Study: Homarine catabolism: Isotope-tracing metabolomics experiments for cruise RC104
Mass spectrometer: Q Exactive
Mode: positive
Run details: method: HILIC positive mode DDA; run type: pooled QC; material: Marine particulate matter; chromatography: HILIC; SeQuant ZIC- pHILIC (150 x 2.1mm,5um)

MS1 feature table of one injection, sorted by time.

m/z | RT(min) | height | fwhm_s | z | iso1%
283.9065 | 9.23 | 4.7e4 | 42 | - | -
397.7569 | 9.23 | 3.3e4 | 24 | - | -
116.9848 | 9.23 | 2.6e4 | 21 | - | -
310.8899 | 9.23 | 1.7e4 | 12 | - | -
312.8878 | 9.23 | 1.4e4 | 14 | - | -
317.8433 | 9.23 | 1.3e4 | 17 | - | -
134.0965 | 9.23 | 1.1e4 | 32 | - | -
154.1339 | 9.23 | 9.1e3 | 22 | - | -
400.7142 | 9.23 | 7.8e3 | 17 | - | -
138.0662 | 9.23 | 6.7e3 | 58 | - | -
198.1238 | 9.26 | 3.6e4 | 17 | - | -
358.2699 | 9.26 | 3.2e4 | 22 | 1 | 20
603.7461 | 9.26 | 1.4e4 | 15 | - | -
341.8307 | 9.26 | 1.4e4 | 34 | - | -
297.8861 | 9.26 | 1.3e4 | 50 | - | -
442.1919 | 9.26 | 1.1e4 | 28 | - | -
119.0835 | 9.26 | 8.7e3 | 17 | - | -
440.7814 | 9.26 | 8.4e3 | 22 | - | -
506.7931 | 9.26 | 8.1e3 | 15 | - | -
219.0474 | 9.26 | 7.4e3 | 15 | - | -
260.8906 | 9.26 | 6.5e3 | 24 | - | -
94.5462 | 9.28 | 4.1e4 | 29 | - | -
215.0892 | 9.28 | 1.6e4 | 46 | - | -
443.7388 | 9.28 | 1.4e4 | 25 | - | -
425.7878 | 9.28 | 1.1e4 | 31 | - | -
228.9840 | 9.28 | 1.0e4 | 17 | - | -
222.1125 | 9.28 | 8.6e3 | 104 | - | -
272.1427 | 9.28 | 7.8e3 | 50 | - | -
343.8284 | 9.28 | 7.6e3 | 18 | - | -
299.8841 | 9.31 | 2.2e4 | 51 | - | -
200.9335 | 9.31 | 1.9e4 | 53 | - | -
135.1016 | 9.31 | 9.2e3 | 58 | - | -
159.0305 | 9.31 | 8.4e3 | 61 | - | -
315.8327 | 9.31 | 6.8e3 | 13 | - | -
159.0765 | 9.33 | 2.8e4 | 38 | - | -
140.0376 | 9.33 | 2.3e4 | 22 | - | -
161.0961 | 9.33 | 2.3e4 | 55 | - | -
228.9810 | 9.33 | 2.0e4 | 46 | - | -
202.9315 | 9.33 | 1.7e4 | 51 | - | -
246.9927 | 9.33 | 1.3e4 | 58 | - | -
185.9199 | 9.33 | 8.4e3 | 35 | - | -
168.0600 | 9.33 | 8.3e3 | 13 | - | -
402.7122 | 9.33 | 8.3e3 | 27 | - | -
300.8041 | 9.33 | 7.7e3 | 17 | - | -
77.0393 | 9.33 | 6.8e3 | 25 | - | -
102.0223 | 9.33 | 6.6e3 | 11 | - | -
244.1907 | 9.33 | 6.6e3 | 20 | - | -
275.1754 | 9.33 | 6.6e3 | 32 | - | -
290.8598 | 9.35 | 1.7e4 | 47 | - | -
110.0842 | 9.35 | 1.6e4 | 13 | - | -
346.7860 | 9.35 | 1.2e4 | 42 | - | -
112.0760 | 9.35 | 6.8e3 | 23 | - | -
199.0377 | 9.37 | 5.1e4 | 46 | - | -
243.9580 | 9.37 | 4.1e4 | 56 | - | -
186.0425 | 9.37 | 2.4e4 | 42 | - | -
304.8396 | 9.37 | 1.3e4 | 53 | - | -
301.8820 | 9.37 | 1.2e4 | 47 | - | -
194.1024 | 9.37 | 7.8e3 | 14 | - | -
298.1496 | 9.37 | 7.6e3 | 14 | - | -
173.1286 | 9.37 | 7.2e3 | 14 | - | -
210.0585 | 9.37 | 7.2e3 | 21 | - | -
236.0740 | 9.37 | 6.5e3 | 8 | - | -
156.0787 | 9.40 | 3.6e4 | 13 | - | -
109.0764 | 9.40 | 2.4e4 | 15 | - | -
224.0951 | 9.40 | 1.2e4 | 21 | - | -
165.9240 | 9.40 | 1.1e4 | 51 | - | -
184.1445 | 9.40 | 8.7e3 | 60 | - | -
196.0640 | 9.40 | 7.1e3 | 20 | - | -
115.5575 | 9.40 | 6.5e3 | 31 | - | -
142.0518 | 9.42 | 6.5e4 | 98 | - | -
82.0144 | 9.42 | 4.9e4 | 74 | - | -
93.0219 | 9.42 | 8.6e3 | 40 | - | -
351.7414 | 9.42 | 8.3e3 | 32 | - | -
184.0445 | 9.45 | 1.8e4 | 43 | - | -
288.2030 | 9.45 | 1.2e4 | 21 | - | -
160.1333 | 9.45 | 1.0e4 | 39 | - | -
147.0845 | 9.45 | 1.0e4 | 21 | - | -
155.1179 | 9.45 | 7.0e3 | 9 | - | -
286.8640 | 9.47 | 1.3e4 | 44 | - | -
242.9465 | 9.47 | 9.6e3 | 46 | - | -
306.8376 | 9.47 | 7.4e3 | 29 | - | -
139.9880 | 9.49 | 7.2e3 | 28 | - | -
186.9539 | 9.51 | 3.2e4 | 47 | - | -
196.0970 | 9.51 | 2.4e4 | 17 | - | -
110.0716 | 9.51 | 1.9e4 | 221 | - | -
121.0398 | 9.51 | 1.5e4 | 39 | - | -
302.8416 | 9.51 | 9.8e3 | 35 | - | -
309.8720 | 9.51 | 8.9e3 | 11 | - | -
213.0941 | 9.51 | 8.0e3 | 10 | - | -
168.1578 | 9.51 | 6.6e3 | 10 | - | -
197.0397 | 9.54 | 5.4e4 | 46 | - | -
122.0847 | 9.54 | 4.9e4 | 18 | - | -
284.0989 | 9.54 | 3.3e4 | 20 | - | -
164.0918 | 9.54 | 2.6e4 | 40 | - | -
95.0496 | 9.54 | 2.4e4 | 14 | - | -
176.1283 | 9.54 | 1.9e4 | 22 | - | -
258.9928 | 9.54 | 1.3e4 | 17 | - | -
121.0813 | 9.54 | 1.1e4 | 14 | - | -
423.0150 | 9.54 | 1.1e4 | 31 | - | -
82.0532 | 9.54 | 1.0e4 | 69 | - | -
166.9803 | 9.54 | 8.6e3 | 27 | - | -
183.9220 | 9.54 | 8.2e3 | 15 | - | -
131.0816 | 9.54 | 8.1e3 | 40 | - | -
209.0520 | 9.54 | 7.6e3 | 27 | - | -
193.1337 | 9.54 | 7.6e3 | 21 | - | -
260.1969 | 9.54 | 7.5e3 | 11 | - | -
536.1655 | 9.54 | 7.0e3 | 14 | - | -
184.1082 | 9.54 | 6.6e3 | 10 | - | -
117.0679 | 9.56 | 5.9e4 | 17 | - | -
94.5459 | 9.56 | 4.7e4 | 9 | - | -
192.1231 | 9.56 | 2.3e4 | 25 | - | -
229.9780 | 9.56 | 2.2e4 | 47 | - | -
260.9906 | 9.56 | 1.7e4 | 17 | - | -
425.0129 | 9.56 | 1.3e4 | 27 | - | -
347.8864 | 9.56 | 1.2e4 | 28 | - | -
289.1758 | 9.56 | 1.1e4 | 32 | - | -
118.1229 | 9.56 | 1.1e4 | 65 | - | -
115.7485 | 9.56 | 9.6e3 | 13 | - | -
352.2594 | 9.56 | 8.6e3 | 22 | - | -
124.0040 | 9.56 | 8.0e3 | 24 | - | -
148.0393 | 9.56 | 7.9e3 | 28 | - | -
101.0795 | 9.56 | 7.2e3 | 31 | - | -
261.1441 | 9.56 | 6.7e3 | 26 | - | -
190.0500 | 9.56 | 6.5e3 | 10 | - | -
121.0876 | 9.58 | 2.6e4 | 17 | - | -
156.1020 | 9.58 | 2.1e4 | 18 | - | -
220.0931 | 9.58 | 1.2e4 | 18 | - | -
269.0105 | 9.58 | 8.7e3 | 18 | - | -
182.1177 | 9.58 | 7.7e3 | 22 | - | -
95.5460 | 9.58 | 7.2e3 | 7 | - | -
153.0507 | 9.58 | 7.0e3 | 25 | - | -
116.0050 | 9.61 | 9.7e3 | 15 | - | -
172.1526 | 9.61 | 9.3e3 | 21 | - | -
215.1457 | 9.61 | 8.2e3 | 13 | - | -
186.1966 | 9.61 | 8.2e3 | 56 | - | -
116.3946 | 9.61 | 8.1e3 | 13 | - | -
116.0481 | 9.61 | 8.0e3 | 10 | - | -
321.8722 | 9.61 | 7.2e3 | 15 | - | -
332.9238 | 9.61 | 7.0e3 | 24 | - | -
171.0492 | 9.63 | 6.1e4 | 49 | - | -
146.0924 | 9.63 | 2.0e4 | 15 | - | -
137.9839 | 9.63 | 1.6e4 | 28 | - | -
244.9444 | 9.63 | 1.0e4 | 17 | - | -
128.9537 | 9.63 | 8.6e3 | 13 | - | -
195.1218 | 9.63 | 7.6e3 | 50 | - | -
239.0214 | 9.66 | 1.3e4 | 28 | - | -
263.1602 | 9.66 | 9.3e3 | 17 | - | -
240.9983 | 9.66 | 7.5e3 | 11 | - | -
173.0472 | 9.68 | 6.3e4 | 47 | - | -
241.9600 | 9.68 | 4.4e4 | 54 | - | -
100.0248 | 9.68 | 4.3e4 | 92 | - | -
184.9560 | 9.68 | 3.2e4 | 46 | - | -
252.1442 | 9.68 | 1.9e4 | 37 | - | -
470.3703 | 9.68 | 1.6e4 | 15 | - | -
258.9240 | 9.68 | 1.1e4 | 29 | - | -
285.9708 | 9.68 | 1.1e4 | 46 | - | -
226.1074 | 9.68 | 1.1e4 | 111 | - | -
120.0658 | 9.68 | 1.0e4 | 48 | - | -
260.9219 | 9.68 | 9.9e3 | 46 | - | -
283.9731 | 9.68 | 9.5e3 | 31 | - | -
184.1333 | 9.68 | 9.3e3 | 24 | - | -
201.0871 | 9.68 | 9.3e3 | 39 | - | -
275.0104 | 9.68 | 9.1e3 | 18 | - | -
195.9745 | 9.68 | 7.4e3 | 14 | - | -
143.0552 | 9.68 | 6.6e3 | 10 | - | -
143.0677 | 9.70 | 2.0e4 | 15 | - | -
200.0683 | 9.70 | 1.4e4 | 25 | - | -
186.1125 | 9.70 | 1.2e4 | 22 | - | -
203.1391 | 9.70 | 6.5e3 | 9 | - | -
116.0022 | 9.72 | 2.3e4 | 72 | - | -
127.0504 | 9.72 | 2.0e4 | 56 | - | -
176.9924 | 9.72 | 1.9e4 | 30 | - | -
165.0640 | 9.72 | 1.8e4 | 63 | - | -
133.0988 | 9.72 | 1.7e4 | 11 | - | -
120.9725 | 9.72 | 9.5e3 | 29 | - | -
235.6887 | 9.72 | 9.0e3 | 17 | - | -
275.0910 | 9.72 | 7.6e3 | 35 | - | -
213.0945 | 9.72 | 7.5e3 | 10 | - | -
157.0285 | 9.75 | 2.5e4 | 105 | - | -
198.9744 | 9.75 | 1.5e4 | 32 | - | -
234.1337 | 9.75 | 7.7e3 | 31 | - | -
169.1700 | 9.75 | 7.6e3 | 24 | - | -
226.9860 | 9.75 | 7.6e3 | 44 | - | -
261.0390 | 9.77 | 3.0e4 | 56 | - | -
143.0109 | 9.77 | 2.3e4 | 56 | - | -
152.0739 | 9.77 | 1.4e4 | 16 | - | -
178.9985 | 9.77 | 1.2e4 | 52 | - | -
303.9366 | 9.77 | 8.2e3 | 8 | - | -
151.0354 | 9.77 | 7.3e3 | 31 | - | -
117.1138 | 9.79 | 1.6e4 | 38 | - | -
144.0785 | 9.79 | 1.3e4 | 8 | - | -
134.0965 | 9.79 | 7.5e3 | 10 | - | -
94.5461 | 9.82 | 4.9e4 | 15 | - | -
303.1550 | 9.82 | 3.7e4 | 19 | - | -
259.0329 | 9.82 | 2.1e4 | 22 | - | -
200.9805 | 9.82 | 1.9e4 | 45 | - | -
153.0901 | 9.82 | 1.9e4 | 12 | - | -
319.9143 | 9.82 | 1.1e4 | 22 | - | -
198.9971 | 9.82 | 9.8e3 | 19 | - | -
258.8922 | 9.82 | 9.7e3 | 16 | - | -
182.0776 | 9.82 | 9.5e3 | 51 | - | -
229.1992 | 9.82 | 8.0e3 | 57 | - | -
182.0942 | 9.84 | 4.2e4 | 16 | - | -
140.0212 | 9.84 | 3.9e4 | 62 | - | -
180.1019 | 9.84 | 1.2e4 | 26 | - | -
101.9847 | 9.84 | 1.0e4 | 112 | - | -
155.0872 | 9.84 | 7.0e3 | 6 | - | -
244.9124 | 9.86 | 1.4e4 | 22 | - | -
172.1332 | 9.86 | 1.4e4 | 27 | - | -
132.0835 | 9.86 | 8.8e3 | 10 | - | -
112.0760 | 9.86 | 8.2e3 | 16 | - | -
206.0846 | 9.86 | 7.7e3 | 14 | - | -
125.0447 | 9.89 | 1.9e4 | 99 | - | -
214.9745 | 9.89 | 1.3e4 | 24 | - | -
218.1499 | 9.89 | 1.2e4 | 11 | - | -
313.1434 | 9.89 | 1.0e4 | 123 | - | -
253.9367 | 9.89 | 1.0e4 | 20 | - | -
89.0796 | 9.89 | 1.0e4 | 34 | - | -
191.1027 | 9.89 | 8.9e3 | 15 | - | -
307.8595 | 9.89 | 7.1e3 | 10 | - | -
173.1285 | 9.91 | 7.2e3 | 16 | - | -
82.0144 | 9.93 | 5.9e4 | 39 | - | -
144.0785 | 9.93 | 4.7e4 | 15 | - | -
255.9345 | 9.93 | 1.4e4 | 26 | - | -
215.0891 | 9.93 | 1.2e4 | 20 | - | -
94.0531 | 9.93 | 1.0e4 | 26 | - | -
206.1024 | 9.93 | 9.2e3 | 52 | - | -
295.8831 | 9.93 | 9.1e3 | 11 | - | -
536.1654 | 9.93 | 7.7e3 | 15 | - | -
137.0514 | 9.96 | 5.5e4 | 9 | - | -
239.9569 | 9.96 | 2.8e4 | 23 | - | -
95.0496 | 9.96 | 2.6e4 | 18 | - | -
132.4949 | 9.96 | 2.2e4 | 19 | - | -
131.7107 | 9.96 | 2.2e4 | 22 | - | -
277.0893 | 9.96 | 1.4e4 | 17 | - | -
242.9145 | 9.96 | 1.3e4 | 19 | - | -
277.0165 | 9.96 | 1.1e4 | 38 | - | -
95.5460 | 9.96 | 8.5e3 | 18 | - | -
173.0922 | 9.98 | 4.7e4 | 22 | - | -
133.0631 | 9.98 | 1.1e4 | 12 | - | -
200.9943 | 9.98 | 1.0e4 | 15 | - | -
140.0107 | 10.00 | 3.0e4 | 33 | - | -
187.1442 | 10.00 | 1.6e4 | 99 | - | -
333.8793 | 10.00 | 1.5e4 | 9 | - | -
157.9874 | 10.00 | 1.4e4 | 15 | - | -
252.9039 | 10.00 | 1.2e4 | 9 | - | -
800.9663 | 10.00 | 1.1e4 | 8 | - | -
113.0713 | 10.00 | 1.1e4 | 19 | - | -
251.9333 | 10.00 | 1.1e4 | 12 | - | -
228.2323 | 10.00 | 9.1e3 | 34 | - | -
184.0373 | 10.00 | 8.9e3 | 11 | - | -
224.1646 | 10.00 | 6.5e3 | 14 | - | -
172.0370 | 10.02 | 4.5e4 | 38 | - | -
190.1438 | 10.02 | 3.0e4 | 27 | - | -
761.0110 | 10.02 | 2.8e4 | 34 | - | -
237.9591 | 10.02 | 2.6e4 | 26 | - | -
132.1299 | 10.02 | 1.9e4 | 11 | - | -
112.0954 | 10.02 | 1.4e4 | 12 | - | -
241.9542 | 10.02 | 1.3e4 | 23 | - | -
101.0827 | 10.02 | 1.3e4 | 45 | - | -
223.0965 | 10.02 | 1.2e4 | 76 | - | -
65.0268 | 10.02 | 8.9e3 | 12 | - | -
142.1226 | 10.02 | 7.3e3 | 13 | - | -
236.0739 | 10.02 | 7.3e3 | 29 | - | -
245.1860 | 10.04 | 5.7e4 | 23 | 1 | 22
165.0547 | 10.04 | 2.9e4 | 17 | - | -
119.0494 | 10.04 | 1.2e4 | 9 | - | -
138.0275 | 10.04 | 1.0e4 | 36 | - | -
171.1856 | 10.04 | 9.7e3 | 66 | - | -
90.5263 | 10.04 | 9.6e3 | 10 | - | -
196.0370 | 10.04 | 9.4e3 | 26 | - | -
125.0198 | 10.04 | 8.5e3 | 37 | - | -
73.5324 | 10.07 | 1.5e4 | 54 | - | -
96.0449 | 10.07 | 1.0e4 | 17 | - | -
355.3682 | 10.07 | 1.0e4 | 66 | - | -
335.8768 | 10.07 | 9.8e3 | 15 | - | -
245.0955 | 10.07 | 9.0e3 | 13 | - | -
260.1493 | 10.09 | 2.7e4 | 23 | - | -
178.1227 | 10.09 | 2.3e4 | 56 | - | -
132.1816 | 10.09 | 1.9e4 | 16 | - | -
293.9303 | 10.09 | 1.7e4 | 17 | - | -
185.0336 | 10.09 | 1.3e4 | 17 | - | -
157.1700 | 10.09 | 1.2e4 | 58 | - | -
227.9333 | 10.09 | 9.2e3 | 13 | - | -
218.1136 | 10.11 | 5.8e4 | 37 | - | -
135.0760 | 10.11 | 4.4e4 | 9 | - | -
128.0708 | 10.11 | 1.9e4 | 30 | - | -
161.0142 | 10.11 | 1.8e4 | 13 | - | -
759.0141 | 10.13 | 5.3e4 | 30 | - | -
136.0756 | 10.13 | 4.4e4 | 16 | - | -
291.9333 | 10.13 | 1.7e4 | 27 | - | -
256.0815 | 10.13 | 1.3e4 | 8 | - | -
134.9646 | 10.15 | 5.9e4 | 9 | - | -
135.4531 | 10.15 | 4.7e4 | 17 | - | -
174.1126 | 10.15 | 3.9e4 | 23 | - | -
95.0496 | 10.15 | 3.2e4 | 17 | - | -
288.2030 | 10.15 | 1.4e4 | 9 | - | -
755.0201 | 10.17 | 4.3e4 | 26 | - | -
135.1309 | 10.17 | 3.4e4 | 22 | - | -
91.0548 | 10.17 | 2.5e4 | 36 | - | -
198.1279 | 10.17 | 1.9e4 | 16 | - | -
168.1093 | 10.17 | 1.6e4 | 12 | - | -
216.0938 | 10.17 | 1.5e4 | 19 | - | -
135.0302 | 10.20 | 4.0e4 | 17 | - | -
135.0215 | 10.20 | 2.5e4 | 12 | - | -
217.0889 | 10.20 | 2.4e4 | 13 | - | -
134.9363 | 10.20 | 2.0e4 | 23 | - | -
135.1178 | 10.20 | 2.0e4 | 16 | - | -
183.0846 | 10.20 | 1.9e4 | 31 | - | -
126.0414 | 10.20 | 1.8e4 | 98 | - | -
177.0547 | 10.20 | 1.3e4 | 44 | - | -
68.0502 | 10.20 | 1.3e4 | 16 | - | -
60.0452 | 10.22 | 6.6e4 | 80 | - | -
139.1230 | 10.22 | 5.7e4 | 364 | - | -
179.0737 | 10.22 | 4.9e4 | 21 | - | -
193.0894 | 10.22 | 4.4e4 | 10 | - | -
120.0242 | 10.22 | 4.2e4 | 16 | - | -
73.0291 | 10.22 | 3.8e4 | 9 | - | -
141.1387 | 10.22 | 2.3e4 | 78 | - | -
216.0962 | 10.22 | 2.0e4 | 21 | - | -
88.0221 | 10.22 | 1.9e4 | 26 | - | -
247.1005 | 10.22 | 1.5e4 | 26 | - | -
270.1482 | 10.22 | 1.4e4 | 21 | - | -
60.0582 | 10.24 | 5.1e4 | 90 | - | -
114.0553 | 10.24 | 4.4e4 | 14 | - | -
148.0968 | 10.24 | 3.5e4 | 13 | - | -
61.0114 | 10.24 | 2.9e4 | 13 | - | -
753.0224 | 10.24 | 2.8e4 | 27 | - | -
167.1060 | 10.24 | 2.1e4 | 26 | - | -
226.1590 | 10.24 | 2.0e4 | 13 | - | -
215.0881 | 10.24 | 1.6e4 | 22 | - | -
65.0269 | 10.24 | 1.4e4 | 21 | - | -
357.2861 | 10.26 | 5.3e4 | 15 | - | -
67.0424 | 10.26 | 2.7e4 | 37 | - | -
139.0423 | 10.26 | 1.8e4 | 12 | - | -
147.1146 | 10.26 | 1.7e4 | 12 | - | -
66.0346 | 10.26 | 1.7e4 | 61 | - | -
169.1063 | 10.26 | 1.6e4 | 23 | - | -
117.0662 | 10.26 | 1.4e4 | 6 | - | -
757.0169 | 10.28 | 5.7e4 | 32 | - | -
170.0482 | 10.28 | 5.4e4 | 36 | - | -
135.0780 | 10.28 | 4.6e4 | 8 | - | -
135.0675 | 10.28 | 3.0e4 | 17 | - | -
62.0193 | 10.28 | 2.6e4 | 13 | - | -
135.0228 | 10.28 | 2.4e4 | 13 | - | -
136.0216 | 10.28 | 2.4e4 | 54 | - | -
147.0917 | 10.28 | 2.2e4 | 17 | - | -
215.0889 | 10.28 | 1.8e4 | 31 | - | -
129.4455 | 10.28 | 1.4e4 | 8 | - | -
238.1528 | 10.30 | 4.9e4 | 6 | - | -
95.0495 | 10.30 | 3.0e4 | 8 | - | -
131.0664 | 10.30 | 1.4e4 | 21 | - | -
84.0580 | 10.35 | 2.9e4 | 11 | - | -
262.1458 | 10.37 | 3.1e4 | 16 | - | -
162.1278 | 10.37 | 1.7e4 | 17 | - | -
146.0813 | 10.37 | 1.4e4 | 12 | - | -
183.9961 | 10.37 | 9.5e3 | 15 | - | -
101.0714 | 10.39 | 3.7e4 | 14 | - | -
261.1447 | 10.39 | 9.8e3 | 19 | - | -
237.1464 | 10.41 | 5.9e4 | 20 | - | -
718.0226 | 10.41 | 4.1e4 | 53 | - | -
222.1159 | 10.41 | 1.9e4 | 12 | - | -
143.0640 | 10.41 | 1.5e4 | 24 | - | -
175.1231 | 10.41 | 1.3e4 | 7 | - | -
242.2225 | 10.41 | 1.2e4 | 8 | - | -
111.0556 | 10.41 | 1.0e4 | 17 | - | -
111.0206 | 10.41 | 9.4e3 | 11 | - | -
143.1543 | 10.43 | 2.7e4 | 90 | - | -
166.0712 | 10.43 | 1.3e4 | 9 | - | -
128.9890 | 10.43 | 1.2e4 | 10 | - | -
197.9641 | 10.43 | 1.0e4 | 8 | - | -
304.2483 | 10.43 | 9.1e3 | 16 | - | -
716.0256 | 10.46 | 3.1e4 | 68 | - | -
95.0495 | 10.46 | 2.5e4 | 7 | - | -
340.1231 | 10.46 | 1.8e4 | 12 | - | -
158.1176 | 10.46 | 1.6e4 | 23 | - | -
288.9408 | 10.46 | 1.5e4 | 55 | - | -
198.1278 | 10.46 | 1.2e4 | 31 | - | -
611.0541 | 10.46 | 1.2e4 | 34 | - | -
131.0816 | 10.46 | 1.1e4 | 26 | - | -
279.1591 | 10.46 | 9.5e3 | 31 | - | -
94.5468 | 10.48 | 6.2e4 | 40 | - | -
98.0605 | 10.48 | 5.1e4 | 27 | - | -
88.0642 | 10.48 | 4.3e4 | 57 | - | -
130.0501 | 10.48 | 3.2e4 | 25 | - | -
232.0438 | 10.48 | 2.1e4 | 48 | - | -
125.0713 | 10.48 | 1.8e4 | 9 | - | -
156.9908 | 10.48 | 1.1e4 | 8 | - | -
195.0132 | 10.50 | 1.7e4 | 66 | - | -
151.0424 | 10.52 | 2.4e4 | 53 | - | -
656.0693 | 10.52 | 1.8e4 | 33 | - | -
88.1127 | 10.52 | 1.2e4 | 33 | - | -
105.0906 | 10.55 | 2.1e4 | 50 | - | -
90.0612 | 10.55 | 1.8e4 | 38 | - | -
872.5758 | 10.55 | 1.6e4 | 20 | - | -
817.0761 | 10.55 | 1.5e4 | 34 | - | -
609.0073 | 10.55 | 1.1e4 | 15 | - | -
505.0485 | 10.55 | 1.1e4 | 24 | - | -
708.0731 | 10.57 | 2.7e4 | 29 | - | -
394.0485 | 10.57 | 1.9e4 | 15 | - | -
